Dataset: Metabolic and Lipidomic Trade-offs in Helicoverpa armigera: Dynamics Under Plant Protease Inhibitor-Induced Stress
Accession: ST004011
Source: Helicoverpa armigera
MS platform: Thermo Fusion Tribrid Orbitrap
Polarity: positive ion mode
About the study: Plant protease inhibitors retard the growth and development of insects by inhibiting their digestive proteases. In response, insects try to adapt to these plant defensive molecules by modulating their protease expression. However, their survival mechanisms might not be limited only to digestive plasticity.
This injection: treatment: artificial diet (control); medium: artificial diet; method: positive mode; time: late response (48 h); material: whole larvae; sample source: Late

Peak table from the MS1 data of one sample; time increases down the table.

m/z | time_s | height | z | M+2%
384.7692 | 32 | 2.1e5 | 2 | -
254.1593 | 33 | 6.7e5 | 1 | -
266.1578 | 33 | 4.5e5 | - | -
485.3551 | 33 | 4.4e5 | 1 | -
266.1214 | 33 | 4.3e5 | - | -
379.1183 | 33 | 3.0e5 | - | -
282.1174 | 33 | 2.5e5 | - | -
333.1632 | 33 | 1.9e5 | - | -
559.2330 | 33 | 1.4e5 | - | -
499.1387 | 33 | 1.4e5 | - | -
266.0727 | 33 | 1.2e5 | - | -
707.3315 | 33 | 1.1e5 | 1 | -
263.1582 | 33 | 1.1e5 | - | -
365.1027 | 33 | 1.0e5 | - | -
362.1895 | 33 | 9.4e4 | - | -
303.1528 | 33 | 8.0e4 | - | -
716.4304 | 33 | 5.4e4 | - | -
282.1123 | 35 | 6.7e5 | 2 | -
494.1833 | 35 | 6.3e5 | 1 | -
267.1431 | 35 | 5.8e5 | 1 | -
440.2108 | 35 | 5.1e5 | 1 | -
315.1098 | 35 | 3.7e5 | - | -
331.1045 | 35 | 3.5e5 | - | -
595.1898 | 35 | 2.8e5 | - | -
521.3317 | 35 | 2.5e5 | - | -
593.2286 | 35 | 2.0e5 | - | -
268.1020 | 35 | 1.9e5 | - | -
635.3358 | 35 | 1.8e5 | - | -
561.2023 | 35 | 1.5e5 | - | -
280.1370 | 35 | 1.4e5 | - | -
278.1213 | 35 | 1.4e5 | - | -
402.1235 | 35 | 1.4e5 | - | -
476.3033 | 35 | 1.3e5 | - | -
520.3292 | 35 | 1.2e5 | - | -
399.2209 | 35 | 1.2e5 | - | -
264.1422 | 35 | 9.8e4 | - | -
262.1266 | 35 | 9.6e4 | - | -
319.1476 | 35 | 9.3e4 | - | -
357.1742 | 35 | 9.1e4 | - | -
453.3403 | 35 | 8.8e4 | - | -
650.3916 | 35 | 8.3e4 | - | -
564.3550 | 35 | 8.1e4 | - | -
273.1424 | 35 | 7.9e4 | - | -
608.3813 | 35 | 7.7e4 | - | -
331.1474 | 35 | 7.3e4 | - | -
361.0972 | 35 | 6.9e4 | - | -
723.4349 | 35 | 6.7e4 | - | -
553.2580 | 35 | 6.7e4 | - | -
560.3241 | 35 | 6.6e4 | - | -
381.2040 | 35 | 6.4e4 | - | -
456.2056 | 35 | 6.3e4 | - | -
650.3553 | 35 | 6.2e4 | - | -
286.1376 | 35 | 6.2e4 | - | -
467.2372 | 35 | 6.1e4 | - | -
332.1791 | 35 | 6.1e4 | - | -
283.1103 | 35 | 5.9e4 | - | -
434.2102 | 35 | 5.9e4 | - | -
414.2318 | 35 | 5.8e4 | - | -
510.1784 | 35 | 5.6e4 | - | -
256.1273 | 35 | 5.5e4 | - | -
344.1316 | 35 | 5.2e4 | - | -
442.2628 | 35 | 5.0e4 | - | -
696.4333 | 35 | 4.9e4 | - | -
740.4599 | 35 | 4.5e4 | - | -
525.2628 | 35 | 4.5e4 | - | -
294.1525 | 37 | 5.4e5 | 1 | -
307.0416 | 37 | 3.9e5 | - | -
261.1289 | 37 | 3.5e5 | - | -
280.0899 | 37 | 3.0e5 | - | -
351.1735 | 37 | 2.6e5 | - | -
395.0921 | 37 | 2.2e5 | - | -
279.1318 | 37 | 2.0e5 | - | -
273.0463 | 37 | 1.9e5 | - | -
260.0511 | 37 | 1.8e5 | - | -
261.1425 | 37 | 1.7e5 | - | -
452.2470 | 37 | 1.6e5 | - | -
345.0557 | 37 | 1.6e5 | - | -
276.1421 | 37 | 1.6e5 | - | -
328.1367 | 37 | 1.6e5 | - | -
381.0766 | 37 | 1.5e5 | - | -
388.2512 | 37 | 1.5e5 | - | -
553.2942 | 37 | 1.4e5 | - | -
592.2196 | 37 | 1.4e5 | - | -
316.1843 | 37 | 1.4e5 | - | -
272.1584 | 37 | 1.4e5 | - | -
330.1998 | 37 | 1.3e5 | - | -
448.2258 | 37 | 1.3e5 | - | -
432.2772 | 37 | 1.3e5 | - | -
344.2253 | 37 | 1.2e5 | - | -
557.1442 | 37 | 1.2e5 | - | -
363.1737 | 37 | 1.2e5 | - | -
343.1951 | 37 | 1.1e5 | - | -
337.1579 | 37 | 1.1e5 | - | -
341.1794 | 37 | 9.8e4 | - | -
355.1949 | 37 | 9.7e4 | - | -
310.0665 | 37 | 9.5e4 | - | -
327.1990 | 37 | 9.2e4 | - | -
378.1996 | 37 | 9.1e4 | - | -
357.2106 | 37 | 8.6e4 | - | -
293.0611 | 37 | 8.6e4 | - | -
